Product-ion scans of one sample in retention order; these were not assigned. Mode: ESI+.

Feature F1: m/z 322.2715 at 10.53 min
Main peaks: 91.0544, 198.1279, 322.2726. Other peaks: 64.9778, 93.9136, 135.0261, 181.1010, 189.8650, 211.8633, 221.7881, 262.9641.

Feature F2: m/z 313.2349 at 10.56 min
Main peaks: 313.2349. Other peaks: 60.0814, 64.0743, 69.9518, 79.0373, 91.0541.

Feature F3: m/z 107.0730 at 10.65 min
Main peaks: 107.0732. Other peaks: 65.0390, 79.0545, 91.0544.

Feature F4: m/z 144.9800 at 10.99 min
Main peaks: 62.9295, 121.9662. Other peaks: 103.9556, 144.9823.

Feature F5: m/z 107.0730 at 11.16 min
Main peaks: 107.0732. Other peaks: 92.0495, 95.9159.

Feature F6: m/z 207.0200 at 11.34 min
Main peaks: 115.9642, 133.9748. Other peaks: 116.9725, 156.9907, 165.9908, 184.0018.

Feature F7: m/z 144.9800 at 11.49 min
Main peaks: 62.9295, 121.9663. Other peaks: 103.9556, 120.9652, 144.9820.

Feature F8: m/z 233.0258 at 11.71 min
Main peaks: 87.9772, 104.0084, 147.0143. Other peaks: 93.9134, 97.0273, 105.0041, 191.0287.

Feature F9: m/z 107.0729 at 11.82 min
Main peaks: 107.0730. Other peaks: 50.3417, 51.3470, 52.6776, 60.5777, 61.9632, 73.1625, 83.4169.

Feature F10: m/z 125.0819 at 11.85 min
Main peaks: 125.0823. Other peaks: 83.0606, 84.0445, 84.0558, 84.9458, 85.0286, 102.9563, 107.0604.

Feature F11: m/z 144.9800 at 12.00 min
Main peaks: 62.9295, 121.9662. Other peaks: 103.9556, 144.9822.

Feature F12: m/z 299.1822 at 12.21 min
Main peaks: 299.1830. Other peaks: 52.9118, 162.9979, 282.9589.

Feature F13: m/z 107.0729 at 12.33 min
Main peaks: 107.0731. Other peaks: 79.0546, 82.0697.

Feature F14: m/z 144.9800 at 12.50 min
Main peaks: 62.9295, 121.9661. Other peaks: 103.9556, 144.9821.

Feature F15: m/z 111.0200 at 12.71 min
Main peaks: 69.0452, 70.0656. Other peaks: 86.0651.

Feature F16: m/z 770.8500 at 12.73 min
Main peaks: 90.9768, 158.9643, 226.9520. Other peaks: 52.0131, 81.9118, 99.8668, 215.8864, 506.9050.

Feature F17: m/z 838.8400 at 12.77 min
Main peaks: 90.9769, 158.9644, 226.9516. Other peaks: 58.0069, 124.0895, 142.0510, 362.9265, 430.9150, 735.7302, 773.9753.

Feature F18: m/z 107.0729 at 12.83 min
Main peaks: 107.0730. Other peaks: 65.0390, 79.0393, 93.0576.

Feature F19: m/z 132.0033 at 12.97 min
Main peaks: 88.0045, 89.0022, 90.9768, 97.0098, 98.0073. Other peaks: 58.9613, 62.9293, 91.0541, 100.0663, 115.9643, 117.9597.

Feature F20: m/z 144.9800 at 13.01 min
Main peaks: 62.9295, 121.9663. Other peaks: 103.9557, 144.9823.

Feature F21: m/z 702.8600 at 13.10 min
Main peaks: 90.9767, 158.9643, 226.9520, 362.9268. Other peaks: 159.9168, 294.9371.

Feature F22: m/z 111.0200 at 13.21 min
Main peaks: 69.0451, 70.0655. Other peaks: 102.8882.

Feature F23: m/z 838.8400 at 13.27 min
Main peaks: 90.9768, 158.9641, 226.9515. Other peaks: 54.0512, 57.0251, 60.9898, 217.9591, 229.9006, 362.9299, 430.9149, 583.5566.

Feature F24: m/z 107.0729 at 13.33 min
Main peaks: 107.0733. Other peaks: 63.0682, 72.1059, 93.0577, 95.0404.

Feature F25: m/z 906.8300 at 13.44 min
Main peaks: 90.9771, 158.9641, 226.9516. Other peaks: 69.9175, 82.9183, 91.9122, 250.8079, 294.9406, 321.7081, 355.2848, 362.9288, 569.4320.

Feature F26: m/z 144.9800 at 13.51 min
Main peaks: 62.9295, 121.9662. Other peaks: 103.9556, 144.9823.

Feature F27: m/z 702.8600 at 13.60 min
Main peaks: 90.9767, 158.9644, 226.9518. Other peaks: 362.9262.

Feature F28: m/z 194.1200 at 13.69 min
Main peaks: 135.0439, 194.1172. Other peaks: 58.0659, 89.0603, 135.1171.

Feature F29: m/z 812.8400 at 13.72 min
Main peaks: 64.9779, 200.9524. Other peaks: 50.9488, 60.0586, 71.9353, 82.1175, 90.9771, 91.9101, 226.9507, 289.0441, 320.1256, 336.9273, 423.8873, 506.2159, 625.6307, 723.6888.

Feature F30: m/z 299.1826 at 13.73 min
Main peaks: 299.1823. Other peaks: 80.9483, 86.9313, 88.9303, 91.9110, 162.9979, 195.9682, 248.2652, 253.1766.

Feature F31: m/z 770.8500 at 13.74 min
Main peaks: 90.9768, 158.9642, 226.9521. Other peaks: 127.1513, 178.9055, 282.1882, 344.2286, 362.9281, 422.7475, 437.0856, 593.7747.

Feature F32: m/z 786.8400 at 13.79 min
Main peaks: 64.9778, 90.9767, 174.9533, 200.9523, 242.9422, 310.9290, 378.9184. Other peaks: 57.0280, 60.9397, 91.9118, 158.9648, 219.2124, 505.8793.

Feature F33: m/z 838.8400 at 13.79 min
Main peaks: 90.9768, 158.9642, 226.9519, 362.9265. Other peaks: 294.9388, 430.9180.

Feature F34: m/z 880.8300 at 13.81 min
Main peaks: 64.9778, 200.9524, 336.9259. Other peaks: 90.9768, 158.9644, 226.9517, 404.9138.

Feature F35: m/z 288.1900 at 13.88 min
Main peaks: 83.0607, 124.0873, 165.1138. Other peaks: 148.0872, 164.8540, 166.0980.

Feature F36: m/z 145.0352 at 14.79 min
Main peaks: 84.9599, 121.9664, 122.0194. Other peaks: 62.9295, 97.0077, 102.9707, 103.9558, 104.0088.

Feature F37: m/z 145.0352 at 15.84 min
Main peaks: 84.9599, 121.9663, 122.0194. Other peaks: 62.9295, 97.0079, 102.9701, 103.9555.

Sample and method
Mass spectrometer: Q Exactive
Study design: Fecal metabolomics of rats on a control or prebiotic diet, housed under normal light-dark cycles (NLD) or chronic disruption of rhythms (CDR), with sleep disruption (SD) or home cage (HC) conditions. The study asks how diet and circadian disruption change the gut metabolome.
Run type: blank
Project: ONR Primary - Rat - fecal
Tags: ONR, Stool, metabolomics, sleep, GNPS
Repository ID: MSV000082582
